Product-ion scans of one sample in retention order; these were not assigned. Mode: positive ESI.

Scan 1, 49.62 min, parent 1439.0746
733.6609	999
706.6667	911
732.6726	897
707.6287	856
916.7163	195
747.6547	145
720.6466	137
746.6495	131
721.6460	116
734.6023	109
915.7347	106
1380.1345	96
917.7749	91
705.7870	70

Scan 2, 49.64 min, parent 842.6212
657.6036	999
784.7069	713
656.6422	177
783.5925	174
655.6824	97
824.6772	50

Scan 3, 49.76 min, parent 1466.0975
733.6388	999
732.6472	659
734.6439	605
747.6722	139
746.6702	88
748.6669	88
1407.2257	59
916.7922	55
917.7126	41

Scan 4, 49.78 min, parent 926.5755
908.7057	999
867.6829	554
796.5973	297
866.5116	295
526.4415	289
868.7755	267
748.6000	238
689.6793	205
822.8016	191
785.9442	190
770.6167	162
660.6194	146
784.8406	129
881.6953	129

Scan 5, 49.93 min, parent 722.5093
364.2626	999
359.2751	342
704.5542	200
184.0036	111
362.2348	89
598.5695	59

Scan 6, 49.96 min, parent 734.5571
183.9807	999
185.0143	253
186.0003	110

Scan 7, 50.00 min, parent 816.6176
675.6007	999
758.6139	492
631.6191	455
184.0119	136
798.6470	109
630.6078	46
629.6683	45

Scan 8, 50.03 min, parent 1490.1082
759.6662	999
733.6426	932
758.6584	647
732.6628	607
760.6473	593
734.6472	488
773.7267	157
747.6351	142
772.6587	103
1433.2271	103
774.7507	101
746.6556	86
748.6598	73
916.7731	58

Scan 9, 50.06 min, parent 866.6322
681.6449	999
808.7633	330
807.6615	144
848.6675	126
806.7986	92
781.7183	70
725.7396	63
784.6805	47
785.8223	46
478.4414	44

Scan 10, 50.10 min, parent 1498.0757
750.6602	999
766.6877	936
749.6050	913
732.6626	827
758.6999	591
1439.2477	572
765.7322	419
748.7216	381
740.6570	372
763.6849	369
782.7274	287
764.6271	280
1480.7589	245
1480.0988	233

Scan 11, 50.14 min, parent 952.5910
934.8287	999
758.5402	362
767.5326	332
757.6377	301
745.3701	269
672.7908	234
892.6180	212
484.4180	209
763.7781	204
935.7535	184
601.6108	184
688.5452	180
467.2193	180
478.3645	177

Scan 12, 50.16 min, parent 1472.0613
742.6373	999
754.9802	315
716.6086	312
741.7059	294
733.7404	281
732.7418	250
753.9772	195
758.7520	183
755.7926	154
692.3007	149
744.3068	146
585.5415	142
780.7350	135
734.6987	129

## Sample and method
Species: Mus musculus
Instrument: LTQ Orbitrap Velos Pro
Preparation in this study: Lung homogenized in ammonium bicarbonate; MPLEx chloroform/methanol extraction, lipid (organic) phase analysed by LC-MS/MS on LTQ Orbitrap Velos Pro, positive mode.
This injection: treatment: mock inoculation (PBS); time: 7 days; method: lipidomics LC-MS/MS positive mode, LTQ Orbitrap Velos Pro; material: lung
Study: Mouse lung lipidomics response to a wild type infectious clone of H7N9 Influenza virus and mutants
